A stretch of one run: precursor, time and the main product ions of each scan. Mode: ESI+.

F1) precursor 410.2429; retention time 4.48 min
408.273 (100), 408.236 (50), 393.245 (10), 390.269 (6), 380.036 (8), 379.694 (6), 378.276 (8), 377.265 (10), 376.244 (11), 374.966 (9), 370.141 (7), 366.253 (17), 366.199 (7), 365.247 (16), 364.309 (7), 364.246 (73), 352.912 (6), 335.156 (7), 330.877 (6), 330.132 (7), 276.934 (6), 264.103 (6), 261.113 (7), 252.992 (7), 252.087 (6), 235.128 (6), 234.182 (10), 224.124 (9), 221.234 (7), 210.073 (6), 208.074 (8), 186.868 (9), 170.107 (8), 158.842 (10), 132.037 (6), 121.047 (6)

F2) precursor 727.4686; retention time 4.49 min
554.870 (5), 534.732 (5), 525.987 (7), 487.195 (6), 475.175 (7), 422.989 (4), 392.236 (7), 381.220 (5), 380.278 (3), 379.376 (5), 379.260 (4), 378.262 (42), 377.248 (25), 376.351 (7), 376.308 (6), 376.245 (100), 376.117 (4), 375.231 (22), 374.228 (70), 373.974 (5), 367.225 (5), 358.233 (5), 356.282 (4), 354.945 (4), 337.031 (5), 324.888 (5), 282.925 (5), 275.899 (5), 235.183 (9), 234.185 (25), 213.054 (6), 212.993 (6), 163.036 (5), 133.979 (6)

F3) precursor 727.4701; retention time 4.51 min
704.050 (2), 699.694 (2), 666.811 (3), 646.178 (2), 641.048 (3), 633.436 (3), 596.915 (4), 583.280 (3), 564.888 (3), 554.060 (4), 551.790 (2), 499.351 (3), 499.289 (3), 497.800 (3), 460.146 (3), 414.230 (2), 392.222 (3), 381.893 (3), 379.263 (11), 378.261 (51), 378.195 (4), 377.250 (31), 376.246 (100), 375.233 (17), 374.874 (2), 374.231 (74), 352.336 (2), 303.320 (3), 296.133 (3), 266.086 (2), 236.994 (2), 234.182 (20), 211.069 (2), 204.921 (2), 189.131 (4), 179.019 (3)

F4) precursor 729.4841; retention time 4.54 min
695.441 (6), 649.445 (6), 572.948 (6), 527.256 (7), 525.001 (8), 494.156 (8), 435.180 (9), 430.848 (7), 394.251 (8), 392.216 (6), 391.208 (6), 385.186 (6), 380.264 (8), 379.269 (21), 378.263 (94), 377.250 (32), 376.246 (100), 375.237 (9), 374.229 (21), 370.255 (6), 364.244 (6), 364.214 (7), 364.104 (7), 357.206 (8), 273.981 (6), 235.183 (6), 234.184 (31), 186.123 (9), 167.063 (6), 140.147 (6), 59.965 (7)

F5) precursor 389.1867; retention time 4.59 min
387.271 (49), 364.246 (50), 363.204 (39), 356.217 (34), 354.258 (43), 347.172 (38), 342.170 (35), 309.213 (39), 303.113 (41), 289.132 (34), 287.149 (44), 287.075 (35), 285.143 (37), 253.746 (38), 245.145 (40), 243.090 (34), 239.109 (47), 231.096 (36), 225.081 (37), 223.079 (41), 216.063 (33), 213.196 (40), 191.066 (90), 190.105 (63), 181.048 (33), 180.075 (43), 176.072 (38), 170.080 (34), 166.085 (100), 159.118 (37), 154.084 (73), 151.033 (66), 144.102 (38), 133.064 (35), 91.057 (36), 65.983 (36)

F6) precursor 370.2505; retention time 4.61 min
368.293 (5), 368.210 (8), 355.269 (19), 354.263 (89), 353.289 (6), 353.250 (8), 352.250 (34), 351.257 (5), 342.888 (5), 339.194 (6), 336.253 (7), 315.213 (6), 291.198 (5), 291.186 (5), 288.959 (5), 287.196 (5), 261.138 (5), 235.140 (6), 234.176 (5), 212.206 (16), 192.112 (7), 191.112 (7), 190.108 (100), 181.158 (8), 174.114 (12), 173.102 (5), 172.097 (56), 169.045 (7), 164.158 (6), 163.149 (8), 156.101 (16), 144.102 (28), 135.111 (5), 128.110 (6), 111.110 (6), 109.065 (6)

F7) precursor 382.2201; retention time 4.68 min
380.275 (64), 380.244 (40), 380.206 (45), 380.038 (30), 379.263 (100), 379.208 (31), 368.266 (42), 363.254 (53), 363.204 (59), 341.103 (57), 308.158 (47), 307.152 (42), 305.168 (39), 285.146 (43), 263.153 (59), 247.035 (58), 215.169 (43), 203.973 (59), 175.152 (67), 143.124 (53), 135.993 (47)

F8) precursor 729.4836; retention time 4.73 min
729.492 (3), 712.412 (3), 697.100 (3), 617.132 (3), 590.812 (3), 569.328 (3), 506.205 (3), 483.765 (3), 477.316 (3), 473.723 (3), 471.767 (3), 471.209 (3), 444.916 (3), 393.236 (4), 392.232 (6), 391.245 (3), 379.213 (3), 379.112 (3), 378.261 (6), 378.098 (4), 377.249 (25), 376.245 (100), 374.226 (6), 362.229 (4), 347.240 (3), 308.147 (3), 307.260 (3), 295.181 (3), 265.006 (3), 262.756 (3), 252.144 (3), 234.182 (12), 226.142 (4), 175.038 (3), 144.105 (4), 142.128 (3)

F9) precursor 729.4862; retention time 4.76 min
727.470 (2), 711.101 (3), 604.270 (3), 597.907 (3), 539.793 (4), 480.745 (3), 432.179 (3), 413.169 (3), 392.251 (3), 391.206 (3), 379.262 (3), 379.227 (3), 378.261 (4), 377.299 (3), 377.250 (25), 376.247 (100), 376.192 (3), 374.234 (4), 364.260 (3), 362.225 (3), 314.948 (3), 277.074 (3), 239.033 (3), 235.182 (3), 234.185 (10), 226.948 (3)

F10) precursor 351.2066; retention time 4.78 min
349.209 (36), 336.252 (29), 334.233 (31), 311.149 (34), 309.123 (25), 278.161 (24), 275.208 (22), 271.198 (24), 270.177 (27), 263.125 (37), 259.171 (36), 245.136 (25), 212.200 (100), 207.096 (24), 201.022 (24), 188.873 (25), 181.158 (22), 174.113 (49), 161.096 (31), 156.141 (26), 156.102 (98), 155.087 (31), 154.087 (22), 153.051 (32), 148.086 (35), 145.098 (42), 142.124 (43), 142.076 (27), 141.093 (25), 138.062 (27), 137.133 (25), 122.041 (23), 114.094 (24), 111.081 (26), 107.085 (28), 100.111 (34)

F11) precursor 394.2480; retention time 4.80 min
392.227 (100), 379.229 (6), 378.256 (7), 377.258 (8), 376.248 (26), 375.227 (11), 358.263 (7), 357.203 (12), 346.227 (10), 316.228 (6), 308.836 (8), 305.132 (8), 303.114 (17), 299.898 (7), 299.099 (7), 296.934 (8), 294.860 (7), 287.120 (8), 269.153 (6), 263.121 (6), 249.137 (6), 240.920 (6), 235.131 (12), 205.083 (10), 195.110 (7), 194.090 (7), 193.089 (11), 188.081 (6), 187.081 (8), 181.075 (7), 181.048 (7), 151.037 (6), 140.145 (7), 136.047 (6), 123.034 (8), 105.070 (6)

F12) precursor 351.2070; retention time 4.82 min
351.209 (27), 349.316 (13), 349.287 (13), 349.197 (35), 336.246 (16), 335.240 (13), 334.239 (15), 311.300 (12), 292.346 (11), 283.776 (13), 269.918 (13), 253.116 (11), 225.195 (14), 212.201 (100), 207.097 (17), 191.107 (12), 184.130 (15), 181.163 (15), 174.110 (28), 172.097 (22), 171.077 (14), 163.146 (13), 156.142 (12), 156.103 (46), 142.119 (13), 128.106 (11), 125.096 (13), 121.099 (13), 111.080 (15), 110.095 (12), 108.079 (25), 107.085 (27), 107.050 (12), 97.099 (14), 94.075 (15)

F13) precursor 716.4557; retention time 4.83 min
637.782 (7), 617.241 (8), 589.102 (6), 557.744 (6), 529.503 (7), 425.038 (6), 394.255 (6), 392.242 (6), 391.214 (6), 381.216 (6), 379.258 (5), 377.250 (33), 376.246 (100), 375.230 (6), 374.229 (14), 366.165 (8), 363.236 (9), 362.233 (28), 360.243 (7), 353.132 (7), 258.086 (6), 235.188 (6), 234.183 (11), 166.976 (7)

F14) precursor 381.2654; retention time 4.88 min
379.264 (100), 379.186 (16), 378.263 (92), 374.653 (12), 364.261 (10), 363.258 (21), 363.216 (18), 362.231 (10), 360.244 (13), 355.262 (15), 354.345 (15), 354.266 (21), 297.167 (13), 296.197 (12), 274.166 (13), 262.178 (18), 255.168 (16), 236.216 (12), 235.186 (27), 234.178 (16), 214.915 (15), 201.129 (13), 185.116 (18), 183.113 (55), 156.103 (12), 144.102 (13), 120.990 (17), 95.092 (18)

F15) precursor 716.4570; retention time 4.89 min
659.225 (6), 638.797 (7), 605.914 (6), 593.704 (7), 557.230 (8), 535.077 (6), 467.793 (6), 447.207 (9), 432.199 (7), 380.259 (6), 379.258 (6), 378.254 (10), 377.248 (29), 376.245 (100), 375.228 (12), 374.229 (4), 362.234 (7), 360.246 (13), 357.123 (7), 293.245 (8), 234.181 (17), 226.949 (7)

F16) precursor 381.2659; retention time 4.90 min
379.265 (100), 379.207 (13), 378.261 (43), 364.262 (7), 363.264 (19), 354.288 (10), 354.265 (5), 348.023 (6), 341.857 (6), 340.133 (6), 333.082 (6), 328.099 (5), 326.148 (5), 323.171 (6), 311.201 (5), 307.202 (5), 301.213 (6), 294.897 (6), 234.186 (12), 201.126 (12), 198.958 (5), 189.024 (6), 185.044 (7), 184.114 (6), 183.110 (12), 181.161 (13), 179.117 (6), 169.014 (6), 168.071 (5), 167.074 (12), 157.106 (5), 153.988 (6), 152.945 (5), 144.945 (7), 110.063 (5), 96.049 (7)

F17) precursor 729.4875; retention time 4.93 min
729.496 (7), 639.320 (2), 638.072 (2), 600.508 (2), 469.870 (2), 467.797 (2), 431.145 (2), 413.059 (2), 404.276 (2), 394.250 (2), 379.264 (8), 378.258 (49), 377.251 (31), 377.092 (2), 376.246 (100), 376.189 (3), 374.231 (4), 374.202 (3), 373.021 (2), 370.018 (2), 347.147 (2), 321.881 (2), 277.229 (3), 252.021 (3), 235.185 (6), 234.183 (14), 227.062 (2), 205.924 (2), 167.071 (2), 165.052 (3)

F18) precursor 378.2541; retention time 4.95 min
376.246 (100), 235.184 (3), 234.183 (18), 167.068 (3)

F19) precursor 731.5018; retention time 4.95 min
731.503 (2), 729.506 (5), 712.172 (2), 658.514 (3), 622.998 (2), 507.755 (2), 476.077 (3), 452.161 (2), 395.251 (3), 394.230 (2), 389.215 (2), 381.281 (2), 380.268 (6), 379.458 (3), 379.264 (24), 379.065 (2), 378.689 (2), 378.260 (100), 378.124 (2), 377.247 (20), 376.246 (70), 376.141 (2), 375.293 (2), 375.235 (2), 374.980 (2), 373.821 (3), 373.148 (3), 370.025 (2), 351.141 (3), 247.084 (3), 235.192 (5), 234.182 (12), 221.743 (3), 167.067 (2), 165.047 (2), 120.913 (3)

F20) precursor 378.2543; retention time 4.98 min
376.246 (100), 235.186 (3), 234.183 (14), 167.066 (4)

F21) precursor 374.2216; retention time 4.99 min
372.307 (5), 364.772 (5), 359.236 (5), 357.100 (5), 356.267 (8), 355.269 (36), 355.188 (5), 354.265 (100), 339.047 (5), 336.250 (5), 333.009 (7), 331.155 (5), 323.289 (5), 314.133 (5), 296.173 (7), 286.111 (7), 285.108 (7), 283.206 (9), 270.864 (6), 270.172 (5), 250.100 (9), 241.157 (5), 234.180 (26), 231.078 (5), 229.082 (5), 220.950 (6), 192.071 (5), 174.110 (15), 165.052 (5), 163.145 (5), 161.100 (5), 156.102 (19), 142.126 (5), 125.100 (5), 109.103 (6), 95.082 (5)

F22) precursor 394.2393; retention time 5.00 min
392.281 (40), 392.226 (100), 377.246 (24), 376.248 (88), 360.221 (54), 355.140 (23), 347.181 (27), 344.257 (23), 337.207 (25), 329.229 (27), 324.152 (23), 323.146 (32), 313.167 (26), 309.151 (25), 307.197 (26), 294.979 (23), 288.168 (25), 284.125 (23), 283.180 (24), 250.153 (27), 241.062 (27), 235.132 (26), 233.176 (26), 233.116 (25), 227.068 (23), 221.127 (28), 210.142 (23), 181.052 (24), 179.078 (30), 167.140 (24), 163.077 (26), 151.035 (23), 149.054 (23), 133.066 (27), 118.078 (25), 95.086 (37)

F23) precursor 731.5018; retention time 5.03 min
729.498 (3), 380.267 (4), 379.264 (28), 378.263 (100), 377.249 (17), 376.246 (73), 234.182 (3), 167.073 (2)

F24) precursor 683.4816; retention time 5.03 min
642.041 (5), 620.325 (4), 582.175 (3), 579.082 (4), 533.155 (3), 453.085 (4), 395.260 (9), 392.226 (4), 381.228 (4), 380.267 (7), 380.063 (3), 379.419 (4), 379.263 (18), 378.261 (100), 377.309 (9), 377.246 (16), 376.247 (62), 335.167 (4), 329.225 (12), 328.225 (25), 235.186 (3), 234.183 (16), 218.098 (4), 211.095 (5), 195.854 (4), 169.071 (4), 168.071 (5), 167.069 (8), 102.127 (3)

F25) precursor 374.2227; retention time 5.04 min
358.230 (6), 356.277 (9), 355.263 (14), 354.264 (100), 353.200 (9), 330.226 (6), 320.301 (6), 313.139 (7), 312.157 (8), 306.898 (7), 295.171 (7), 292.234 (7), 289.112 (7), 288.120 (8), 277.147 (7), 254.936 (7), 251.873 (7), 245.102 (9), 234.183 (6), 229.127 (8), 217.161 (7), 212.201 (7), 206.130 (7), 205.012 (9), 186.923 (8), 174.110 (7), 165.045 (8), 156.101 (25), 138.943 (6), 110.097 (6)

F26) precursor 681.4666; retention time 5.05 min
679.373 (3), 649.536 (3), 631.203 (3), 620.845 (3), 605.910 (3), 584.256 (5), 573.081 (3), 401.225 (4), 396.253 (5), 394.264 (7), 391.158 (4), 380.258 (4), 379.261 (14), 378.263 (68), 378.080 (2), 377.250 (27), 376.673 (3), 376.339 (2), 376.245 (100), 374.224 (4), 331.161 (4), 329.231 (10), 328.228 (24), 327.195 (3), 313.251 (5), 306.037 (4), 294.286 (5), 271.047 (3), 235.190 (3), 234.185 (12), 229.070 (3), 226.918 (4), 167.071 (3), 153.063 (4)

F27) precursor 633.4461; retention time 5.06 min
605.542 (6), 574.817 (5), 573.243 (6), 557.423 (6), 534.184 (5), 476.125 (6), 456.153 (7), 432.800 (7), 410.197 (7), 378.253 (11), 377.248 (7), 376.252 (9), 363.217 (6), 349.271 (5), 349.208 (8), 346.246 (7), 345.018 (8), 330.161 (5), 329.228 (49), 328.225 (100), 328.135 (7), 311.215 (6), 310.264 (9), 304.118 (5), 291.064 (5), 283.123 (5), 279.098 (5), 268.964 (5), 175.030 (5), 160.991 (6), 156.010 (6)

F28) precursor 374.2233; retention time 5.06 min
372.279 (12), 359.296 (9), 359.234 (9), 358.987 (12), 358.263 (15), 357.202 (10), 355.268 (49), 354.264 (100), 340.695 (11), 336.254 (9), 330.175 (13), 329.175 (10), 315.192 (10), 311.166 (9), 308.210 (9), 293.310 (11), 289.166 (9), 256.254 (10), 247.106 (11), 242.126 (13), 234.180 (26), 231.986 (10), 220.938 (14), 217.079 (9), 212.195 (11), 193.084 (12), 174.111 (12), 173.009 (10), 156.104 (19), 144.107 (11), 136.121 (15), 129.067 (12), 128.065 (11), 116.112 (14), 105.060 (14), 94.064 (13)

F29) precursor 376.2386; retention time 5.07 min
374.229 (28), 374.118 (11), 359.896 (15), 358.236 (13), 355.267 (26), 350.764 (15), 342.188 (11), 339.014 (13), 321.006 (11), 299.147 (12), 295.167 (11), 291.190 (15), 281.046 (11), 280.033 (11), 279.091 (13), 271.158 (11), 269.744 (18), 263.094 (11), 262.181 (13), 259.125 (11), 257.066 (12), 251.010 (11), 235.187 (17), 234.182 (100), 232.993 (14), 211.167 (14), 193.087 (12), 191.072 (10), 188.837 (10), 180.061 (12), 179.069 (11), 170.042 (12), 167.882 (13), 160.979 (11), 140.149 (11), 129.926 (12)

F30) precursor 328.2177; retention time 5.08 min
326.172 (44), 321.134 (61), 311.162 (44), 286.303 (46), 285.275 (44), 285.038 (51), 276.133 (44), 266.216 (71), 245.142 (46), 244.140 (87), 243.127 (86), 239.177 (54), 236.112 (48), 229.079 (51), 217.078 (47), 203.105 (100), 199.073 (54), 190.103 (53), 185.139 (57), 181.083 (51), 177.087 (65), 174.899 (53), 167.045 (51), 164.082 (53), 141.072 (59), 137.105 (71), 124.969 (49), 118.971 (44)

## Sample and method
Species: Cyanobacteria
Acquired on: maXis
Preparation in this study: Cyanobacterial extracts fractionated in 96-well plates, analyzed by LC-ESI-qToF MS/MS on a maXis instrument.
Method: LC-ESI-qToF MS/MS, maXis
Dataset: Cyanobacteria
